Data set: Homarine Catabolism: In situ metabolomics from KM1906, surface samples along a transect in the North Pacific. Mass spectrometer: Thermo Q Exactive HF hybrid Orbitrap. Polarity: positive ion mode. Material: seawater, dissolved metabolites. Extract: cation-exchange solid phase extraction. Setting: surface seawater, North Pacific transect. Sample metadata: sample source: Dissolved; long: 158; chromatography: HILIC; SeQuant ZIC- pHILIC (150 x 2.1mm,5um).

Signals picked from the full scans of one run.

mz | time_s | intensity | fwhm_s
138.137 | 475 | 3.9e4 | 21
105.034 | 475 | 1.8e4 | 36
160.181 | 475 | 1.6e4 | 23
493.327 | 475 | 1.6e4 | 9
115.046 | 476 | 4.1e4 | 21
230.098 | 476 | 2.7e4 | 13
174.124 | 477 | 4.1e4 | 20
357.880 | 477 | 1.8e4 | 30
132.121 | 477 | 1.6e4 | 5
430.024 | 478 | 2.0e4 | 39
313.176 | 478 | 1.9e4 | 44
381.298 | 478 | 1.9e4 | 16
438.829 | 478 | 1.9e4 | 29
117.066 | 478 | 1.7e4 | 8
145.170 | 478 | 1.7e4 | 8
142.080 | 479 | 2.3e4 | 33
116.053 | 479 | 1.8e4 | 31
425.267 | 479 | 1.6e4 | 17
91.030 | 481 | 5.0e4 | 108
73.085 | 481 | 2.4e4 | 10
252.080 | 481 | 2.4e4 | 19
113.060 | 481 | 1.6e4 | 39
130.050 | 481 | 1.5e4 | 16
144.066 | 482 | 2.1e4 | 27
131.045 | 485 | 1.8e4 | 14
87.064 | 485 | 1.6e4 | 12
479.864 | 485 | 1.8e4 | 25
215.164 | 485 | 1.7e4 | 8
278.202 | 485 | 1.7e4 | 20
132.121 | 485 | 1.6e4 | 8
161.092 | 488 | 4.6e4 | 21
176.128 | 488 | 3.9e4 | 23
227.501 | 488 | 1.8e4 | 14
171.185 | 489 | 1.6e4 | 7
198.128 | 489 | 1.6e4 | 30
275.103 | 490 | 2.0e4 | 8
130.065 | 490 | 1.6e4 | 16
182.092 | 491 | 4.3e4 | 19
175.108 | 491 | 1.8e4 | 26
86.035 | 491 | 1.5e4 | 18
159.076 | 492 | 1.9e4 | 14
120.056 | 493 | 6.6e4 | 7
69.045 | 493 | 5.5e4 | 16
111.056 | 493 | 5.2e4 | 18
122.060 | 493 | 2.4e4 | 34
105.070 | 493 | 2.2e4 | 23
212.164 | 493 | 1.7e4 | 13
165.139 | 493 | 1.6e4 | 20
174.994 | 493 | 1.6e4 | 24
85.051 | 494 | 6.7e4 | 7
96.056 | 494 | 6.4e4 | 14
123.055 | 494 | 3.2e4 | 18
113.071 | 494 | 2.8e4 | 57
144.081 | 494 | 2.6e4 | 22
70.041 | 494 | 2.6e4 | 7
106.065 | 494 | 2.5e4 | 18
115.087 | 494 | 1.7e4 | 21
84.056 | 495 | 4.2e4 | 13
107.061 | 495 | 3.6e4 | 12
170.118 | 495 | 2.0e4 | 31
124.039 | 495 | 1.7e4 | 38
183.102 | 495 | 1.6e4 | 26
188.948 | 495 | 1.5e4 | 6
141.113 | 496 | 9.3e4 | 131
148.039 | 496 | 2.3e4 | 54
475.893 | 496 | 1.9e4 | 40
87.064 | 496 | 1.8e4 | 7
680.481 | 497 | 2.1e4 | 46
126.074 | 497 | 1.6e4 | 43
117.066 | 498 | 2.9e4 | 16
101.079 | 498 | 2.0e4 | 41
356.279 | 498 | 1.8e4 | 42
153.077 | 498 | 1.7e4 | 20
165.924 | 499 | 3.5e4 | 24
191.053 | 499 | 3.4e4 | 22
96.033 | 499 | 1.7e4 | 41
185.067 | 500 | 5.8e4 | 19
182.048 | 500 | 3.0e4 | 46
129.091 | 500 | 2.0e4 | 20
71.050 | 500 | 1.7e4 | 48
185.092 | 500 | 2.8e4 | 23
90.055 | 500 | 1.8e4 | 8
227.200 | 500 | 1.6e4 | 14
139.075 | 500 | 1.5e4 | 8
168.065 | 501 | 2.7e4 | 19
289.248 | 501 | 2.3e4 | 32
160.023 | 501 | 2.1e4 | 30
324.217 | 501 | 1.7e4 | 28
215.164 | 501 | 1.7e4 | 16
137.082 | 501 | 1.5e4 | 13
141.983 | 501 | 1.5e4 | 19
207.049 | 502 | 2.1e4 | 18
147.973 | 502 | 2.1e4 | 14
99.092 | 502 | 1.6e4 | 14
318.028 | 502 | 1.5e4 | 13
226.211 | 502 | 1.5e4 | 20
335.986 | 503 | 4.7e4 | 18
314.147 | 503 | 2.4e4 | 17
258.117 | 503 | 2.2e4 | 20
285.145 | 503 | 1.9e4 | 9
149.971 | 503 | 1.7e4 | 19
213.160 | 503 | 1.7e4 | 21
127.112 | 503 | 1.6e4 | 26
337.983 | 504 | 4.6e4 | 18
222.112 | 504 | 2.9e4 | 32
136.076 | 504 | 2.1e4 | 29
117.102 | 504 | 2.1e4 | 119
105.068 | 504 | 1.6e4 | 30
142.004 | 504 | 1.6e4 | 13
167.922 | 505 | 3.1e4 | 19
156.051 | 505 | 2.9e4 | 18
193.010 | 505 | 2.4e4 | 25
142.869 | 505 | 2.1e4 | 18
130.065 | 505 | 1.8e4 | 85
71.069 | 505 | 1.6e4 | 17
107.049 | 506 | 2.7e4 | 32
102.067 | 506 | 1.9e4 | 32
170.154 | 506 | 1.8e4 | 17
127.050 | 506 | 1.6e4 | 7
174.112 | 507 | 2.5e4 | 43
252.144 | 507 | 2.1e4 | 7
111.117 | 507 | 1.8e4 | 28
134.081 | 508 | 2.4e4 | 22
198.185 | 508 | 2.2e4 | 34
113.033 | 508 | 2.1e4 | 7
142.080 | 508 | 1.7e4 | 48
152.057 | 509 | 6.6e4 | 16
420.332 | 509 | 2.6e4 | 44
138.028 | 509 | 2.5e4 | 18
227.502 | 509 | 2.1e4 | 30
145.097 | 509 | 1.8e4 | 29
230.175 | 509 | 1.7e4 | 9
198.113 | 509 | 1.7e4 | 7
284.294 | 509 | 1.7e4 | 7
154.057 | 510 | 4.2e4 | 18
75.094 | 510 | 2.3e4 | 120
112.040 | 511 | 4.9e4 | 20
218.063 | 511 | 3.2e4 | 23
213.094 | 511 | 2.4e4 | 23
114.055 | 511 | 2.2e4 | 27
340.348 | 511 | 2.1e4 | 30
343.154 | 511 | 2.0e4 | 5
168.158 | 511 | 1.5e4 | 28
106.053 | 512 | 2.2e4 | 58
144.063 | 512 | 2.0e4 | 16
142.086 | 512 | 1.7e4 | 7
265.177 | 513 | 9.2e4 | 97
98.097 | 513 | 8.6e4 | 103
188.128 | 513 | 2.0e4 | 20
196.080 | 513 | 1.9e4 | 38
166.144 | 513 | 1.9e4 | 20
179.085 | 513 | 1.6e4 | 9
166.050 | 513 | 6.0e4 | 27
73.077 | 515 | 6.5e4 | 153
213.160 | 515 | 1.6e4 | 26
181.105 | 516 | 2.1e4 | 14
126.074 | 516 | 1.6e4 | 9
243.207 | 516 | 1.6e4 | 17
275.104 | 516 | 1.5e4 | 15
79.125 | 517 | 2.2e4 | 17
106.075 | 517 | 2.2e4 | 48
114.066 | 517 | 1.6e4 | 28
122.031 | 518 | 3.1e4 | 15
343.154 | 518 | 1.8e4 | 33
158.096 | 518 | 1.7e4 | 16
366.373 | 518 | 1.7e4 | 22
222.950 | 518 | 1.6e4 | 21
259.169 | 518 | 1.6e4 | 11
178.123 | 519 | 2.3e4 | 57
147.047 | 520 | 2.3e4 | 13
230.065 | 520 | 1.8e4 | 6
392.960 | 520 | 1.6e4 | 16
198.128 | 520 | 1.6e4 | 23
244.263 | 520 | 1.6e4 | 22
129.066 | 520 | 1.6e4 | 10
173.092 | 520 | 1.6e4 | 9
129.102 | 521 | 2.4e4 | 61
314.147 | 521 | 2.2e4 | 32
156.077 | 521 | 1.9e4 | 14
204.114 | 521 | 1.6e4 | 11
166.086 | 522 | 6.2e4 | 18
416.847 | 522 | 3.6e4 | 42
456.883 | 522 | 2.1e4 | 54
189.123 | 522 | 2.0e4 | 17
116.127 | 522 | 1.9e4 | 57
120.066 | 522 | 1.9e4 | 21
230.048 | 522 | 1.8e4 | 11
125.130 | 523 | 5.4e4 | 20
107.967 | 524 | 3.5e4 | 42
352.909 | 524 | 2.6e4 | 38
115.050 | 524 | 2.1e4 | 21
211.096 | 524 | 2.0e4 | 13
161.100 | 524 | 1.8e4 | 21
291.068 | 525 | 1.6e4 | 22
390.964 | 526 | 1.5e4 | 11
227.497 | 526 | 1.9e4 | 21
99.092 | 526 | 1.9e4 | 7
136.022 | 527 | 7.9e4 | 48
170.100 | 527 | 4.0e4 | 16
84.081 | 527 | 2.3e4 | 27
